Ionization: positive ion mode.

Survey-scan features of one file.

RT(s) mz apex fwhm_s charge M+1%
537 111.988 2.2e1 20 - -
537 115.970 2.0e1 5 - -
539 139.991 2.2e1 25 - -
541 171.998 1.6e1 14 - -
542 159.970 1.5e1 8 - -
542 154.994 2.6e1 3 - -
543 130.013 1.7e1 11 - -
544 369.176 4.8e1 6 - -
544 147.069 2.6e1 3 - -
544 366.048 2.6e1 4 - -
545 486.110 6.0e1 7 - -
545 791.387 5.2e1 10 - -
545 489.117 2.0e1 7 - -
545 321.045 1.7e1 5 - -
545 486.101 6.3e1 6 - -
545 795.338 4.5e1 5 - -
545 111.984 2.1e1 8 - -
545 323.049 1.9e1 3 - -
546 475.261 3.3e1 10 - -
546 111.521 1.6e1 4 - -
547 425.140 4.7e1 8 - -
547 405.222 4.4e1 4 - -
547 154.995 1.8e1 7 - -
547 184.986 1.7e1 3 - -
548 792.394 1.6e1 7 - -
549 110.021 2.3e1 9 - -
550 410.175 3.2e1 5 - -
550 488.261 2.6e1 6 - -
551 433.250 6.5e1 5 - -
552 288.294 2.5e1 11 - -
558 154.996 2.4e1 7 - -
560 143.962 1.7e1 4 - -
560 110.020 3.4e1 15 - -
560 115.968 2.4e1 15 - -
560 275.208 1.5e1 10 - -
561 158.006 2.1e1 5 - -
561 112.963 1.8e1 7 - -
562 139.990 2.4e1 9 - -
565 111.521 1.8e1 15 - -
566 186.962 4.8e1 7 - -
566 316.293 2.3e1 3 - -
566 228.275 2.1e1 4 - -
567 169.983 1.6e1 7 - -
568 115.965 1.8e1 4 - -
569 111.524 2.0e1 6 - -
573 115.968 1.9e1 12 - -
573 184.993 1.7e1 3 - -
575 141.964 3.8e1 23 - -
575 112.962 1.8e1 4 - -
577 111.987 2.3e1 19 - -
579 112.965 1.6e1 5 - -
581 186.963 4.6e1 36 - -
581 293.213 2.7e1 5 - -
582 139.991 2.6e1 18 - -
584 115.970 1.9e1 6 - -
584 141.965 4.3e1 5 - -
586 1179.637 2.7e1 6 - -
586 1179.896 1.7e1 11 - -
586 944.105 1.6e1 4 - -
587 943.900 1.6e1 5 - -
589 1179.393 2.5e1 8 - -
589 275.210 1.8e1 7 - -
589 1179.141 1.6e1 10 1 76
589 154.994 1.7e1 7 - -
590 1191.136 1.8e1 4 2 90
590 944.507 1.6e1 4 - -
590 943.705 2.1e1 6 1 42
590 111.987 2.1e1 10 - -
590 1191.387 1.8e1 10 - -
590 169.979 1.7e1 4 - -
591 130.971 4.6e1 53 - -
591 183.084 7.0e1 9 - -
591 143.963 2.1e1 17 - -
593 141.962 3.8e1 4 - -
594 1179.627 1.5e1 3 - -
595 169.983 1.7e1 5 - -
595 184.993 2.0e1 6 - -
596 154.998 2.2e1 6 - -
597 110.020 3.3e1 35 - -
597 112.958 1.7e1 3 - -
601 159.970 1.7e1 4 - -
601 182.975 1.5e1 4 - -
602 446.260 2.9e1 7 - -
602 184.989 2.0e1 6 - -
602 415.216 3.9e1 9 - -
602 158.006 2.2e1 18 - -
602 112.965 1.6e1 6 - -
604 460.274 3.1e1 6 - -
605 318.306 5.5e1 8 - -
605 141.966 3.2e1 4 - -
606 110.020 3.6e1 31 - -
607 184.992 2.0e1 6 - -
608 143.966 2.0e1 5 - -
609 338.246 1.7e1 4 - -
610 158.006 2.1e1 6 - -
612 111.989 1.6e1 7 - -
613 141.962 3.9e1 20 - -
613 143.966 2.0e1 5 - -
613 139.991 2.8e1 27 - -
614 297.246 2.8e1 2 - -
614 112.965 1.5e1 5 - -
615 360.316 5.8e1 15 - -
615 191.185 3.2e1 5 - -
617 376.308 1.6e1 5 - -
617 253.057 1.5e1 7 - -
617 366.151 3.9e1 10 - -
617 705.841 1.9e1 2 - -
618 367.150 6.7e1 11 - -
618 261.224 3.8e1 6 - -
618 186.957 3.5e1 5 - -
618 571.242 1.9e1 7 - -
618 700.363 3.8e1 3 1 58
618 140.995 1.5e1 6 - -
620 158.011 1.8e1 6 - -
621 337.243 3.5e1 3 1 26
621 390.326 6.6e1 12 - -
621 404.342 6.2e1 13 - -
621 515.325 2.2e1 8 - -
621 367.648 1.6e1 4 - -
622 368.156 3.5e1 3 - -
622 381.268 6.0e1 8 - -
622 111.985 1.8e1 7 - -
623 154.993 1.8e1 5 - -
623 695.417 3.7e1 4 - -
623 677.375 3.4e1 11 - -
623 700.378 3.0e1 4 - -
623 405.347 1.8e1 7 - -
624 367.654 2.7e1 8 - -
624 1033.538 2.0e1 4 - -
624 335.260 5.4e1 6 - -
624 141.963 4.4e1 4 - -
624 143.966 1.7e1 6 - -
624 366.652 1.6e1 11 - -
626 139.994 2.9e1 17 - -
630 130.011 1.6e1 13 - -
632 115.966 1.7e1 5 - -
633 569.247 3.0e1 7 - -
633 263.237 2.0e1 5 - -
633 492.278 1.8e1 4 - -
634 677.382 5.7e1 10 - -
634 367.659 4.6e1 5 - -
634 366.150 4.2e1 10 - -
634 243.219 3.7e1 6 - -
634 709.432 3.3e1 5 - -
634 1375.749 2.6e1 4 - -
634 1042.530 2.3e1 5 2 113
634 1353.743 2.2e1 4 - -
634 673.308 2.2e1 7 - -
634 365.651 2.1e1 5 - -
634 243.214 4.1e1 9 - -
634 735.289 1.6e1 9 - -
635 728.286 2.4e1 3 - -
635 1371.788 2.2e1 4 - -
635 139.990 2.2e1 4 - -
635 366.659 1.7e1 5 - -
635 706.836 5.5e1 8 - -
635 498.322 3.0e1 7 1 20
635 668.362 1.8e1 3 - -
636 112.518 1.8e1 5 - -
636 1406.654 1.7e1 5 - -
636 186.967 3.6e1 13 - -
636 678.387 2.3e1 11 - -
636 285.126 2.0e1 10 - -
636 577.286 1.8e1 9 - -
637 367.654 4.0e1 4 - -
637 468.318 2.7e1 8 1 33
638 368.150 6.1e1 9 2 25
638 368.650 3.0e1 7 - -
638 716.336 2.1e1 3 - -
639 707.339 3.0e1 9 - -
639 660.380 2.8e1 6 - -
639 366.646 1.7e1 6 - -
639 1353.781 1.7e1 5 - -
639 703.833 1.6e1 4 - -
639 708.422 5.5e1 4 - -
639 1152.657 5.0e1 5 - -
639 660.372 2.5e1 3 - -
639 728.300 2.2e1 8 - -
639 365.657 1.9e1 3 - -
640 715.338 3.8e1 11 - -
640 1375.740 2.3e1 4 - -
640 184.992 1.9e1 12 - -
640 735.305 1.6e1 5 - -
640 722.437 4.4e1 3 - -
640 286.126 3.1e1 2 - -
640 595.294 2.8e1 9 - -
640 336.265 2.7e1 7 - -
640 625.816 2.5e1 4 - -
641 286.631 2.1e1 7 - -
641 492.281 6.3e1 10 1 35
641 111.523 2.2e1 12 - -
642 286.625 2.0e1 4 - -
642 128.956 3.3e1 3 - -
642 412.215 2.9e1 5 - -
642 617.249 2.9e1 8 - -
642 458.270 1.9e1 9 - -
642 184.986 1.8e1 5 - -
643 452.248 4.2e1 9 - -
644 186.962 3.5e1 16 - -
644 241.893 2.1e1 7 - -
644 275.208 2.0e1 5 - -
644 432.229 1.8e1 5 - -
644 469.145 1.6e1 6 - -
645 432.213 2.1e1 5 - -
645 287.626 1.6e1 7 - -
646 154.994 1.5e1 9 - -
646 115.970 2.1e1 17 - -
647 521.284 5.6e1 6 - -
647 412.217 2.2e1 4 - -
648 330.305 1.8e1 4 - -
648 186.966 3.2e1 4 - -
648 493.284 2.3e1 2 - -
649 143.964 2.6e1 7 - -
650 184.990 2.2e1 9 - -
650 128.954 3.3e1 18 - -
650 158.009 2.1e1 14 - -
651 184.993 2.7e1 20 - -
653 141.963 3.9e1 11 1 10
653 130.972 3.5e1 14 - -
653 158.008 2.2e1 8 - -
653 140.999 1.6e1 5 - -
655 1046.564 1.8e1 4 - -
656 578.285 2.9e1 6 - -
656 139.991 3.2e1 6 - -
658 184.988 2.8e1 8 - -
660 143.964 2.8e1 8 - -
660 115.968 2.0e1 8 - -
661 111.521 2.6e1 23 - -
661 130.970 2.1e1 4 - -
661 241.891 1.6e1 16 - -
661 595.295 3.4e1 7 - -
662 578.293 3.2e1 5 - -
662 351.151 2.8e1 8 - -
662 430.892 1.9e1 8 - -
662 330.138 1.6e1 3 - -
663 186.964 3.1e1 3 - -
664 335.260 2.2e1 5 - -
665 128.957 2.7e1 3 - -
665 115.969 1.7e1 3 - -
666 334.252 6.8e1 11 - -
666 506.262 2.4e1 9 - -
666 494.326 2.8e1 10 - -
666 558.172 2.5e1 5 - -
667 469.244 2.7e1 5 - -
668 561.190 1.7e1 4 - -
668 184.989 2.2e1 6 - -
669 505.261 6.9e1 8 - -
670 113.967 3.8e1 12 - -
670 469.237 2.7e1 6 - -
671 487.251 5.7e1 10 - -
671 141.963 4.1e1 13 - -
671 338.286 1.8e1 2 - -
671 291.203 5.4e1 10 1 30
671 182.978 1.9e1 3 - -
672 982.551 1.7e1 5 - -
673 619.252 2.1e1 3 - -
674 452.255 3.5e1 4 - -
675 240.104 2.5e1 4 - -
675 287.633 2.0e1 10 - -
675 1014.553 1.7e1 5 2 88
675 632.195 3.1e1 4 - -
675 130.970 2.9e1 23 - -
676 112.519 2.0e1 20 - -
676 1352.415 1.7e1 5 - -
676 1014.802 1.7e1 7 - -
676 1353.073 1.6e1 4 - -
676 113.965 3.5e1 8 - -
676 141.960 3.1e1 11 - -
676 561.280 2.9e1 4 1 42
677 186.962 3.4e1 6 - -
677 542.326 2.0e1 6 - -
677 139.992 4.0e1 44 - -
678 128.957 3.3e1 9 - -
678 113.969 4.7e1 10 - -
679 633.211 3.5e1 11 1 43
680 635.209 4.1e1 10 - -
680 498.319 2.5e1 7 - -
680 261.229 4.7e1 7 - -
680 568.241 2.1e1 3 - -
680 569.250 1.9e1 3 - -
680 732.311 1.8e1 4 - -
681 355.286 3.7e1 9 - -
681 546.360 2.7e1 4 - -
682 482.326 5.5e1 3 - -
682 696.429 3.5e1 8 1 40
682 128.954 2.3e1 10 - -
682 596.312 1.8e1 4 - -
683 532.351 4.3e1 7 - -
684 561.181 4.9e1 7 - -
684 532.361 4.8e1 4 - -
684 354.276 4.4e1 5 - -
684 141.963 2.9e1 10 - -
684 403.161 2.3e1 3 - -
684 1063.428 2.1e1 5 - -
684 211.040 1.6e1 4 - -
685 497.315 6.8e1 6 - -
685 241.200 4.1e1 7 - -
685 155.011 2.5e1 4 - -
685 543.219 1.7e1 3 - -
685 247.066 1.7e1 10 - -
685 1010.516 4.6e1 7 - -
686 558.177 5.6e1 12 - -
686 529.253 3.5e1 5 1 26
686 563.180 3.2e1 3 - -
686 263.246 2.8e1 6 - -
686 1062.442 2.4e1 3 - -
686 532.216 2.2e1 5 - -
686 533.217 2.2e1 7 - -
686 471.157 5.8e1 2 - -
686 337.275 5.6e1 6 - -
686 482.327 5.5e1 3 1 22
686 186.965 3.1e1 14 - -
686 986.558 2.0e1 6 - -
686 370.171 1.7e1 6 - -
686 568.216 1.5e1 5 - -
687 701.382 6.3e1 5 1 31
687 410.197 2.6e1 7 - -
687 559.179 5.4e1 6 1 49
687 392.184 2.5e1 6 - -
687 577.221 2.3e1 5 1 35
688 489.261 6.3e1 8 - -
688 561.191 5.0e1 5 - -
688 1065.450 3.2e1 8 - -
688 534.212 2.8e1 5 - -
688 1067.481 2.0e1 4 - -
688 143.960 1.8e1 5 - -
689 469.126 3.5e1 3 - -
689 113.969 3.2e1 7 - -
689 1038.485 3.1e1 4 - -
689 278.628 2.2e1 7 - -
690 540.761 5.0e1 5 1 47
690 548.806 2.7e1 3 - -
690 471.150 4.0e1 5 - -
690 528.267 3.1e1 4 - -
690 539.761 2.5e1 4 - -
691 502.328 2.3e1 6 - -
691 1064.445 2.0e1 8 - -
691 211.045 1.8e1 3 - -
691 507.277 7.2e1 12 - -
691 413.214 3.6e1 5 - -
691 1031.479 1.6e1 3 - -
692 596.314 3.5e1 4 - -
692 529.255 3.3e1 3 - -
692 336.266 7.1e1 10 - -
692 985.573 3.9e1 2 - -
692 581.281 2.4e1 4 - -
692 534.221 2.3e1 3 - -
692 634.216 1.8e1 3 - -
692 1049.574 1.5e1 4 - -
693 336.272 6.3e1 13 - -
693 581.288 2.9e1 10 - -
693 1027.619 1.9e1 4 - -
693 241.201 1.7e1 4 - -
693 143.965 1.6e1 4 - -
693 1080.553 1.5e1 4 - -
693 636.226 1.6e1 7 - -
693 603.241 1.5e1 5 - -
694 632.215 1.9e1 4 - -
694 1078.522 2.9e1 5 - -
694 287.130 2.8e1 12 - -
694 1041.679 1.8e1 3 - -
695 546.797 5.9e1 5 2 74
695 569.252 5.5e1 3 - -
695 544.792 5.2e1 4 - -
695 1057.638 5.0e1 4 - -
695 553.284 4.1e1 8 - -
695 453.243 3.6e1 5 - -
695 243.213 3.4e1 4 - -
695 802.958 2.7e1 4 - -
695 805.467 2.6e1 3 - -
695 1077.517 2.3e1 3 - -
695 407.191 2.1e1 3 - -
695 240.105 2.0e1 6 - -
695 1082.551 2.0e1 6 - -
695 287.633 5.5e1 6 - -
695 546.790 5.2e1 5 2 84
695 548.307 4.9e1 4 1 52
695 619.261 3.8e1 12 1 50
695 1087.564 3.1e1 3 - -
695 279.240 3.0e1 4 - -
695 1083.570 2.9e1 6 - -
695 573.242 2.4e1 7 - -
695 803.953 2.4e1 3 2 97
695 1147.536 2.0e1 8 - -
696 544.783 5.2e1 7 - -
696 571.247 4.5e1 5 - -
696 547.382 5.4e1 6 - -
696 309.213 2.8e1 5 - -
696 423.283 2.7e1 5 - -
697 311.030 2.8e1 5 - -
697 617.255 2.7e1 9 - -
697 542.290 6.0e1 3 - -
697 633.203 4.7e1 4 - -
697 800.448 2.0e1 7 - -
698 515.329 6.1e1 7 - -
698 561.391 6.1e1 7 - -
698 262.232 4.2e1 6 - -
698 309.029 2.1e1 8 - -
698 229.149 1.6e1 6 - -
698 355.287 4.8e1 6 - -
